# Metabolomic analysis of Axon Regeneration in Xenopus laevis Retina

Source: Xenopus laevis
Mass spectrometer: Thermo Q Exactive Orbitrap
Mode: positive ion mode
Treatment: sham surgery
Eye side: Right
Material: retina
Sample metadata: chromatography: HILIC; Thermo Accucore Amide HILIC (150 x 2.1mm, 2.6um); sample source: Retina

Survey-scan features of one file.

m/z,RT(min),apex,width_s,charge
786.504,3.73,8.0e4,5,-
252.188,3.73,7.3e4,7,-
574.312,3.73,7.1e4,15,-
212.143,3.75,8.8e5,7,1
286.309,3.75,8.7e5,10,1
227.154,3.75,6.9e5,7,1
138.042,3.75,6.2e5,14,-
764.520,3.75,5.3e5,9,1
271.273,3.75,5.3e5,31,-
236.150,3.75,5.2e5,15,-
313.320,3.75,4.9e5,24,1
402.356,3.75,4.7e5,9,1
476.305,3.75,4.6e5,7,1
314.304,3.75,4.5e5,28,1
169.169,3.75,4.2e5,10,-
285.289,3.75,4.1e5,31,-
282.190,3.75,3.7e5,9,-
198.127,3.75,3.6e5,17,-
139.123,3.75,3.6e5,34,-
430.388,3.75,3.1e5,9,1
318.278,3.75,3.0e5,20,-
199.180,3.75,2.8e5,21,-
196.205,3.75,2.5e5,27,-
270.184,3.75,2.3e5,16,-
244.226,3.75,2.2e5,15,-
338.260,3.75,2.2e5,13,-
183.185,3.75,2.2e5,7,-
190.158,3.75,1.9e5,8,-
222.185,3.75,1.9e5,9,-
270.278,3.75,1.8e5,15,-
242.283,3.75,1.7e5,20,-
314.340,3.75,1.7e5,8,-
192.174,3.75,1.6e5,14,-
213.195,3.75,1.5e5,8,-
748.525,3.75,1.4e5,9,-
244.263,3.75,1.4e5,14,-
268.169,3.75,1.4e5,18,-
788.520,3.75,1.4e5,13,1
189.123,3.75,1.3e5,19,-
223.107,3.75,1.2e5,22,-
554.286,3.75,1.2e5,17,-
71.082,3.75,1.1e5,18,-
257.164,3.75,1.0e5,22,-
192.122,3.75,9.9e4,27,-
362.304,3.75,9.5e4,13,-
374.325,3.75,8.5e4,16,-
738.504,3.75,8.3e4,10,-
511.302,3.75,8.3e4,7,-
274.273,3.75,8.1e4,20,-
696.435,3.75,7.6e4,16,-
776.556,3.75,7.1e4,13,-
258.278,3.76,6.5e5,19,-
208.169,3.76,3.8e5,17,-
230.247,3.76,3.7e5,24,-
142.122,3.76,2.0e5,16,-
200.237,3.76,1.6e5,15,-
374.340,3.76,1.6e5,17,-
334.286,3.76,1.5e5,20,-
193.133,3.76,1.4e5,15,-
369.383,3.76,1.3e5,21,-
302.110,3.76,1.1e5,18,-
376.356,3.76,1.0e5,8,-
332.270,3.76,9.6e4,18,-
144.138,3.76,9.1e4,14,-
181.169,3.76,8.9e4,25,-
236.200,3.76,8.7e4,15,-
784.488,3.76,8.4e4,9,-
786.599,3.78,3.1e5,18,1
186.148,3.78,2.7e5,23,-
718.572,3.78,2.6e5,18,-
704.520,3.78,2.5e5,4,-
744.588,3.78,1.1e5,17,-
79.042,3.78,9.9e4,71,-
212.175,3.80,1.1e5,17,-
716.556,3.80,8.8e4,17,-
299.305,3.82,6.6e5,26,-
746.603,3.82,3.9e5,18,1
250.104,3.82,3.2e5,14,-
83.056,3.82,3.1e5,17,-
203.154,3.82,1.8e5,19,-
103.058,3.82,1.0e5,20,-
204.195,3.82,7.9e4,4,-
210.159,3.82,7.3e4,30,-
883.599,3.82,7.1e4,4,-
198.185,3.83,3.2e5,5,-
272.277,3.85,1.0e5,30,-
279.130,3.85,9.2e4,8,-
197.164,3.85,7.0e4,17,-
228.138,3.87,1.2e5,23,-
92.732,3.87,1.1e5,10,-
188.164,3.87,1.0e5,18,-
165.138,3.87,7.6e4,15,-
194.153,3.89,8.4e5,17,1
730.536,3.89,8.3e5,15,1
155.154,3.89,8.0e5,15,1
782.568,3.89,6.9e5,17,1
84.058,3.89,6.4e5,96,-
243.148,3.89,6.3e5,14,1
229.133,3.89,5.0e5,15,-
778.536,3.89,4.5e5,12,1
830.567,3.89,4.5e5,13,1
856.583,3.89,4.3e5,9,1
89.618,3.89,3.8e5,9,-
209.164,3.89,3.5e5,21,-
792.588,3.89,2.7e5,10,1
167.075,3.89,2.5e5,13,-
828.551,3.89,2.4e5,10,1
818.603,3.89,2.2e5,12,1
97.617,3.89,2.1e5,7,-
189.138,3.89,1.9e5,16,-
89.729,3.89,1.7e5,10,-
790.572,3.89,1.6e5,12,1
555.362,3.89,1.5e5,18,-
826.535,3.89,1.4e5,9,-
275.138,3.89,1.4e5,15,-
802.535,3.89,1.4e5,18,-
214.181,3.89,1.4e5,20,-
818.566,3.89,1.4e5,18,-
207.112,3.89,1.3e5,21,-
164.143,3.89,1.3e5,37,-
89.394,3.89,1.2e5,19,-
339.200,3.89,1.1e5,14,-
198.159,3.89,1.1e5,22,-
754.535,3.89,1.1e5,17,-
764.556,3.89,1.1e5,18,-
97.729,3.89,1.0e5,12,-
185.164,3.89,9.6e4,18,-
92.844,3.89,8.7e4,6,-
176.143,3.89,8.5e4,7,-
852.514,3.89,8.3e4,5,-
286.292,3.89,8.0e4,23,-
92.508,3.89,8.0e4,10,-
184.112,3.89,7.0e4,7,-
195.149,3.90,5.1e5,23,-
756.552,3.90,2.4e5,14,1
164.056,3.90,9.4e4,36,-
85.067,3.90,7.5e4,88,-
426.356,3.92,4.1e5,3,-
82.042,3.92,1.3e5,217,-
788.615,3.92,1.1e5,17,-
191.154,3.92,8.0e4,19,-
84.508,3.94,1.4e5,9,-
96.058,3.94,7.8e4,17,-
446.325,3.94,7.2e4,12,-
568.311,3.96,3.0e5,7,1
184.169,3.96,1.1e5,29,-
568.305,3.96,9.5e4,4,-
204.195,3.96,8.9e4,10,-
719.575,3.96,8.3e4,6,-
196.152,3.96,7.9e4,6,-
371.326,3.96,7.8e4,17,-
569.364,3.97,1.3e5,5,-
518.322,3.99,3.9e5,4,-
508.338,3.99,3.9e5,4,-
524.370,3.99,3.3e5,3,-
548.369,3.99,2.1e5,5,-
142.083,3.99,1.6e5,16,-
556.338,3.99,9.1e4,15,-
550.385,3.99,8.1e4,13,-
464.312,4.01,7.1e4,12,-
880.509,4.02,6.9e5,18,1
200.165,4.02,4.9e5,20,-
548.273,4.02,2.8e5,22,1
530.322,4.02,1.2e5,20,-
908.540,4.02,9.0e4,14,-
228.097,4.02,8.0e4,8,-
385.272,4.02,7.2e4,6,-
480.307,4.04,7.9e5,13,1
478.291,4.04,3.1e5,19,1
454.291,4.04,2.6e5,8,1
452.276,4.04,2.4e5,7,-
504.307,4.04,2.2e5,14,-
472.340,4.04,1.3e5,13,-
131.571,4.04,1.2e5,17,-
427.360,4.04,1.2e5,15,-
400.341,4.04,1.1e5,6,-
180.138,4.06,1.9e5,7,-
524.275,4.06,1.4e5,18,-
240.027,4.08,3.6e5,6,-
500.239,4.08,3.5e5,12,1
165.050,4.08,2.3e5,6,-
650.437,4.08,2.1e5,8,-
420.177,4.08,1.9e5,10,-
380.146,4.08,1.8e5,15,-
241.049,4.08,1.6e5,8,-
206.077,4.08,1.4e5,19,-
454.182,4.08,1.3e5,7,-
340.114,4.08,1.1e5,16,-
304.247,4.08,9.3e4,114,-
569.364,4.08,9.3e4,8,-
494.213,4.08,8.3e4,8,-
83.068,4.08,8.0e4,10,-
196.003,4.09,7.2e5,10,-
200.996,4.09,4.9e5,5,-
540.888,4.09,4.8e5,4,-
537.877,4.09,4.1e5,4,-
576.908,4.09,3.2e5,4,-
571.930,4.09,2.4e5,4,-
215.983,4.09,2.4e5,6,-
562.892,4.09,2.4e5,4,-
581.915,4.09,2.3e5,4,-
137.044,4.09,2.3e5,8,-
597.898,4.09,2.3e5,4,-
460.208,4.09,1.9e5,7,-
237.030,4.09,1.9e5,10,-
595.930,4.09,1.8e5,4,-
225.071,4.09,1.6e5,10,-
620.391,4.09,1.5e5,5,-
77.071,4.09,1.4e5,97,-
583.883,4.09,1.4e5,7,-
228.101,4.09,8.4e4,26,-
560.894,4.09,7.7e4,8,-
300.083,4.09,7.7e4,13,-
524.370,4.11,5.6e5,5,-
989.654,4.11,2.6e5,7,1
987.637,4.11,1.6e5,4,-
654.396,4.11,1.2e5,12,-
220.205,4.11,7.3e4,25,-
146.980,4.13,4.7e5,14,-
136.075,4.13,9.5e4,36,-
205.143,4.13,9.1e4,20,-
350.325,4.13,9.0e4,25,-
83.041,4.13,7.4e4,21,-
83.056,4.15,3.0e5,18,-
277.077,4.15,1.1e5,14,-
708.487,4.15,1.1e5,8,-
300.289,4.15,7.6e4,9,-
273.083,4.15,7.3e4,5,-
84.058,4.16,5.8e5,31,-
274.200,4.16,1.3e5,9,-
316.211,4.18,6.5e5,13,1
337.239,4.18,6.0e5,12,-
104.107,4.18,5.9e5,9,-
324.150,4.18,4.2e5,10,1
432.237,4.18,2.4e5,10,-
488.357,4.18,2.3e5,9,-
284.324,4.18,1.6e5,9,-
393.285,4.18,1.6e5,9,-
298.346,4.18,1.6e5,12,-
328.138,4.18,1.5e5,12,-
367.283,4.18,1.3e5,5,-
400.305,4.18,1.3e5,10,-
239.148,4.18,1.3e5,20,-
284.323,4.18,1.3e5,15,-
574.909,4.18,1.2e5,8,-
312.361,4.18,9.8e4,8,-
193.097,4.18,9.2e4,6,-
242.283,4.18,8.8e4,17,-
591.936,4.18,8.8e4,9,-
322.294,4.18,8.6e4,22,-
352.181,4.18,8.3e4,7,-
452.320,4.18,8.2e4,7,-
378.197,4.18,8.1e4,18,-
137.048,4.18,7.6e4,6,-
179.063,4.18,7.5e4,6,-
389.256,4.18,7.3e4,7,-
111.055,4.18,7.3e4,8,-
180.059,4.18,7.3e4,6,-
133.076,4.20,5.6e5,13,-
460.268,4.20,2.3e5,5,1
469.310,4.20,2.2e5,9,-
159.027,4.20,1.5e5,10,-
399.249,4.20,1.1e5,10,-
200.054,4.20,8.1e4,9,-
72.081,4.22,6.4e5,28,-
466.291,4.22,1.5e5,8,-
584.333,4.22,1.5e5,10,-
662.328,4.22,1.3e5,15,-
165.078,4.22,9.1e4,34,-
224.185,4.22,8.7e4,42,-
296.242,4.22,7.5e4,8,-
115.050,4.23,7.1e4,25,-
200.165,4.25,3.8e5,12,-
229.133,4.25,2.4e5,4,-
452.276,4.25,2.4e5,12,-
180.138,4.25,2.0e5,12,-
146.117,4.25,1.5e5,10,-
549.277,4.25,8.9e4,31,-
211.107,4.25,8.8e4,31,-
198.160,4.25,7.4e4,9,-
87.708,4.25,6.9e4,15,-
528.307,4.27,8.8e5,12,-
426.356,4.27,3.1e5,10,-
703.573,4.27,2.5e5,10,-
568.306,4.27,2.3e5,4,-
184.070,4.27,2.0e5,15,-
882.525,4.27,1.6e5,10,-
681.396,4.27,1.3e5,3,-
472.341,4.27,1.1e5,12,-
343.294,4.27,1.1e5,38,-
160.075,4.27,1.1e5,10,-
86.024,4.27,1.0e5,209,-
400.341,4.27,9.1e4,20,-
205.133,4.27,9.0e4,9,-
398.325,4.27,8.4e4,9,-
197.114,4.29,4.9e5,8,-
303.105,4.29,4.7e5,4,-
174.038,4.29,1.6e5,4,-
677.340,4.29,1.1e5,7,-
479.295,4.29,9.2e4,7,-
286.237,4.29,7.2e4,18,-
158.153,4.30,5.4e5,4,-
83.056,4.30,2.8e5,9,-
83.068,4.30,8.2e4,24,-
83.053,4.32,1.3e5,27,-
70.066,4.32,1.2e5,70,-
596.369,4.32,8.3e4,15,-
516.306,4.34,2.6e5,17,-
556.338,4.34,1.2e5,16,-
789.405,4.34,1.1e5,5,-
503.258,4.34,8.6e4,8,-
315.263,4.34,7.2e4,25,-
508.338,4.36,8.3e5,19,1
480.307,4.36,6.5e5,12,-
220.152,4.36,5.3e5,12,-
142.083,4.36,2.8e5,12,-
454.291,4.36,2.6e5,10,-
572.369,4.36,2.3e5,10,-
526.312,4.36,2.3e5,10,-
526.308,4.36,2.1e5,10,-
126.128,4.36,1.9e5,41,-
490.190,4.36,1.8e5,17,-
550.326,4.36,1.8e5,12,-
569.360,4.36,1.8e5,19,-
506.322,4.36,1.4e5,16,-
181.133,4.36,1.2e5,22,-
510.354,4.36,1.2e5,8,-
990.656,4.36,1.2e5,8,-
987.637,4.36,1.1e5,13,-
87.709,4.36,1.1e5,26,-
463.227,4.36,1.1e5,21,-
856.582,4.36,9.5e4,13,-
883.528,4.36,9.4e4,15,-
191.154,4.36,9.4e4,22,-
130.587,4.36,9.3e4,17,-
464.312,4.36,8.3e4,9,-
142.334,4.36,8.2e4,19,-
540.306,4.36,7.6e4,7,-
704.520,4.36,7.0e4,8,-
524.370,4.37,8.3e5,16,1
492.307,4.37,6.5e5,13,1
880.509,4.37,4.8e5,19,1
548.369,4.37,3.1e5,18,1
482.323,4.37,3.0e5,19,-
153.138,4.37,2.6e5,26,-
469.310,4.37,2.0e5,17,-
566.322,4.37,2.0e5,12,1
554.323,4.37,1.3e5,18,-
385.272,4.37,9.1e4,31,-
322.240,4.41,4.8e5,3,-
247.209,4.41,1.9e5,24,-
615.338,4.41,1.6e5,29,-
144.138,4.43,1.7e5,41,-
478.328,4.43,8.8e4,10,-
483.326,4.43,7.9e4,22,-
184.144,4.44,8.3e4,30,-
155.117,4.46,2.4e5,54,-
171.149,4.46,1.3e5,91,-
494.303,4.46,9.6e4,4,-
590.320,4.48,3.4e5,31,-
104.107,4.48,3.2e5,12,-
193.083,4.48,3.0e5,14,-
572.297,4.48,2.7e5,20,1
153.053,4.48,2.2e5,10,-
546.281,4.48,2.0e5,14,-
522.334,4.48,1.6e5,13,-
544.265,4.48,1.5e5,9,-
139.069,4.48,1.4e5,137,-
524.297,4.48,1.3e5,21,-
569.318,4.48,1.2e5,16,-
164.056,4.48,1.1e5,12,-
517.310,4.48,8.2e4,13,-
551.332,4.48,8.1e4,7,-
168.101,4.48,7.7e4,27,-
170.153,4.48,7.4e4,28,-
269.087,4.50,6.6e5,27,-
104.071,4.50,1.6e5,93,-
169.083,4.50,1.6e5,29,-
90.055,4.50,1.5e5,73,-
197.128,4.50,9.4e4,18,-
166.122,4.50,7.0e4,15,-
345.310,4.51,9.3e4,19,-
317.149,4.51,9.0e4,18,-
76.076,4.51,7.3e4,44,-
83.056,4.53,2.9e5,12,-
103.125,4.53,1.5e5,29,-
71.025,4.55,3.4e5,93,-
204.186,4.55,7.9e4,10,-
83.081,4.57,1.1e5,15,-
113.071,4.57,7.3e4,53,-
153.090,4.58,8.5e5,12,-
91.113,4.58,6.7e5,32,-
72.081,4.58,4.7e5,28,-
80.050,4.58,4.6e5,115,-
155.087,4.58,2.8e5,5,-
112.076,4.58,2.2e5,64,-
427.244,4.58,1.3e5,15,-
170.117,4.58,7.8e4,22,-
109.076,4.58,7.4e4,21,-
115.050,4.58,7.2e4,12,-
